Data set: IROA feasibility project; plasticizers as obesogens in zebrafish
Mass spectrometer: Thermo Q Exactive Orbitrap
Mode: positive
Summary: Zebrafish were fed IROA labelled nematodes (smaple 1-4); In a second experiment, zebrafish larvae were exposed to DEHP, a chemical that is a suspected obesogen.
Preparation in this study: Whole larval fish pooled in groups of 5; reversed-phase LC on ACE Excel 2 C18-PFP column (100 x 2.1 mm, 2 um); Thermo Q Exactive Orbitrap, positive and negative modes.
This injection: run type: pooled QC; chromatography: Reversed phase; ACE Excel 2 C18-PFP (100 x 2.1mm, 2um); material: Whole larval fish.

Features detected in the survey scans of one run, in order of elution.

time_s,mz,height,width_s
459,76.030,3.1e5,2
459,163.095,2.5e5,2
459,181.097,2.5e5,2
459,419.220,2.3e5,2
459,157.076,2.0e5,1
459,232.130,1.9e5,2
459,142.065,1.9e5,1
459,206.020,1.7e5,2
459,292.067,1.6e5,2
459,108.536,1.6e5,3
459,217.130,1.4e6,2
459,70.012,1.1e6,89
459,230.138,9.0e5,3
459,289.050,4.0e5,2
459,170.109,3.9e5,2
459,221.093,3.6e5,2
459,134.093,3.0e5,2
459,111.541,3.0e5,5
459,163.052,2.7e5,2
459,153.044,2.4e5,2
459,157.062,2.2e5,3
459,142.539,2.1e5,2
459,237.087,2.0e5,1
459,249.061,1.9e5,2
459,209.606,1.9e5,2
459,430.258,1.6e5,1
459,153.054,1.6e5,2
459,141.536,1.4e5,2
460,149.060,2.0e5,2
460,152.070,1.7e5,2
460,197.102,1.5e5,2
460,204.089,1.5e5,2
460,243.052,6.6e5,3
460,217.096,3.5e5,2
460,228.133,1.8e5,2
460,249.089,1.5e5,1
460,399.203,1.4e5,2
460,119.090,1.4e5,3
460,223.036,5.7e5,3
460,100.033,5.4e5,18
